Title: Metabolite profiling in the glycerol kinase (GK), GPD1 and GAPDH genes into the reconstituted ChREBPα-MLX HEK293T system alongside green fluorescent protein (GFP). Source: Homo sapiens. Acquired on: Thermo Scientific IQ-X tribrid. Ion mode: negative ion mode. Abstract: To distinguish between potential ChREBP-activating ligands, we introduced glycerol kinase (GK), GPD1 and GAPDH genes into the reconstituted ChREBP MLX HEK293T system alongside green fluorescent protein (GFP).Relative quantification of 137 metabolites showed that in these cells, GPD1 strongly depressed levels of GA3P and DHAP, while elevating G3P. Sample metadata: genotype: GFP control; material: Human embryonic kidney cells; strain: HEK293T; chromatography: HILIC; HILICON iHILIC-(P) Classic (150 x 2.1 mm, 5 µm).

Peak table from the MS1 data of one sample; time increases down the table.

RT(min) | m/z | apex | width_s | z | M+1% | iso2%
11.84 | 94.984 | 1.6e4 | 185 | - | - | -
11.87 | 116.900 | 1.4e4 | 51 | - | - | -
11.90 | 102.019 | 8.4e4 | 16 | - | - | -
11.97 | 94.982 | 2.9e4 | 183 | - | - | -
11.97 | 159.114 | 2.5e4 | 14 | - | - | -
12.00 | 505.979 | 2.6e4 | 8 | - | - | -
12.00 | 99.009 | 1.5e4 | 11 | - | - | -
12.03 | 220.887 | 2.4e4 | 40 | - | - | -
12.03 | 132.868 | 2.0e4 | 38 | - | - | -
12.11 | 94.983 | 2.6e4 | 181 | - | - | -
12.14 | 116.928 | 1.1e5 | 48 | - | - | -
12.14 | 126.031 | 5.8e4 | 51 | - | - | -
12.14 | 82.030 | 4.1e4 | 256 | - | - | -
12.16 | 236.861 | 1.7e4 | 40 | - | - | -
12.22 | 95.980 | 6.0e4 | 189 | - | - | -
12.24 | 112.985 | 1.2e5 | 24 | - | - | -
12.24 | 224.165 | 1.9e4 | 37 | - | - | -
12.30 | 232.924 | 1.8e4 | 40 | - | - | -
12.35 | 195.906 | 3.7e4 | 27 | - | - | -
12.35 | 485.198 | 1.9e4 | 13 | 1 | 28 | -
12.38 | 118.942 | 2.0e5 | 10 | - | - | -
12.38 | 111.009 | 1.5e5 | 6 | - | - | -
12.38 | 265.148 | 8.9e4 | 178 | 1 | 13 | 6
12.38 | 165.019 | 7.8e4 | 59 | 1 | 9 | -
12.38 | 276.847 | 6.5e4 | 11 | - | - | -
12.38 | 158.925 | 4.2e4 | 8 | - | - | -
12.38 | 272.883 | 3.9e4 | 10 | - | - | -
12.38 | 260.873 | 3.2e4 | 11 | - | - | -
12.38 | 170.997 | 3.0e4 | 96 | - | - | -
12.38 | 129.019 | 2.2e4 | 35 | - | - | -
12.38 | 298.829 | 2.0e4 | 10 | - | - | -
12.38 | 314.803 | 1.9e4 | 11 | - | - | -
12.38 | 173.009 | 1.6e4 | 6 | - | - | -
12.38 | 272.150 | 1.4e4 | 11 | - | - | -
12.40 | 235.953 | 1.9e4 | 13 | - | - | -
12.43 | 208.934 | 6.6e4 | 46 | - | - | -
12.43 | 210.931 | 2.8e4 | 14 | - | - | -
12.43 | 143.915 | 1.7e4 | 11 | - | - | -
12.46 | 116.900 | 1.5e4 | 6 | - | - | -
12.54 | 309.170 | 1.9e4 | 56 | - | - | -
12.59 | 145.103 | 6.8e4 | 13 | 1 | 13 | 28
12.59 | 154.062 | 1.7e4 | 54 | - | - | -
12.61 | 169.098 | 8.0e4 | 19 | 1 | 10 | -
12.61 | 313.185 | 7.8e4 | 16 | 1 | 14 | -
12.61 | 319.063 | 5.3e4 | 17 | - | - | -
12.61 | 329.159 | 4.4e4 | 17 | 1 | 13 | 8
12.64 | 145.092 | 2.5e4 | 11 | - | - | -
12.64 | 293.176 | 1.5e4 | 178 | - | - | -
12.67 | 308.186 | 1.8e4 | 47 | 1 | 18 | -
12.69 | 237.124 | 6.2e4 | 176 | 1 | 14 | 5
12.69 | 258.171 | 1.9e4 | 40 | - | - | -
12.69 | 327.181 | 1.6e4 | 46 | 1 | 24 | -
12.72 | 112.985 | 1.2e5 | 13 | - | - | -
12.72 | 126.031 | 5.4e4 | 20 | - | - | -
12.82 | 318.858 | 9.9e4 | 10 | - | - | -
12.82 | 158.925 | 3.7e4 | 10 | - | - | -
12.82 | 208.934 | 3.2e4 | 17 | - | - | -
12.85 | 172.958 | 1.3e5 | 133 | - | - | -
12.85 | 102.020 | 8.1e4 | 43 | - | - | -
12.93 | 116.035 | 4.2e4 | 292 | - | - | -
12.93 | 154.947 | 3.6e4 | 133 | - | - | -
12.96 | 112.985 | 1.2e5 | 14 | - | - | -
12.96 | 135.030 | 1.9e4 | 49 | - | - | -
12.98 | 131.082 | 2.1e5 | 13 | 1 | 5 | -
12.98 | 211.060 | 4.3e4 | 16 | 1 | 6 | 9
12.98 | 195.086 | 2.8e4 | 14 | - | - | -
13.01 | 239.140 | 2.6e4 | 180 | 1 | 14 | -
13.01 | 156.078 | 1.9e4 | 13 | - | - | -
13.01 | 129.019 | 1.5e4 | 13 | - | - | -
13.04 | 181.072 | 3.0e4 | 281 | 1 | 10 | 14
13.11 | 112.999 | 1.7e4 | 260 | - | - | -
13.14 | 194.906 | 1.0e5 | 90 | - | - | -
13.14 | 91.022 | 2.1e4 | 256 | - | - | -
13.17 | 112.985 | 1.2e5 | 14 | - | - | -
13.17 | 96.977 | 3.6e4 | 68 | - | - | -
13.19 | 96.009 | 6.0e4 | 257 | - | - | -
13.19 | 134.895 | 2.3e4 | 95 | - | - | -
13.27 | 112.986 | 1.2e5 | 18 | 1 | 2 | -
13.27 | 126.031 | 5.9e4 | 53 | - | - | -
13.27 | 187.120 | 4.4e4 | 13 | - | - | -
13.33 | 124.007 | 6.7e4 | 24 | - | - | -
13.38 | 96.977 | 3.4e4 | 26 | - | - | -
13.41 | 140.996 | 2.4e4 | 254 | - | - | -
13.41 | 123.056 | 1.7e4 | 278 | - | - | -
13.46 | 116.900 | 1.5e4 | 23 | - | - | -
13.46 | 129.019 | 1.5e4 | 13 | - | - | -
13.52 | 75.009 | 3.6e4 | 253 | - | - | -
13.52 | 270.812 | 2.7e4 | 260 | - | - | -
13.52 | 398.824 | 2.7e4 | 10 | - | - | -
13.52 | 209.893 | 1.4e4 | 10 | - | - | -
13.52 | 99.009 | 1.4e4 | 82 | - | - | -
13.62 | 102.020 | 8.0e4 | 18 | 1 | 4 | -
13.62 | 127.015 | 3.4e4 | 282 | - | - | -
13.62 | 123.045 | 2.1e4 | 282 | - | - | -
13.65 | 93.034 | 2.7e4 | 254 | - | - | -
13.65 | 212.075 | 2.2e4 | 292 | - | - | -
13.65 | 178.843 | 2.2e4 | 127 | - | - | -
13.68 | 112.986 | 1.2e5 | 19 | - | - | -
13.68 | 101.024 | 1.1e5 | 26 | - | - | -
13.68 | 121.041 | 7.7e4 | 57 | - | - | -
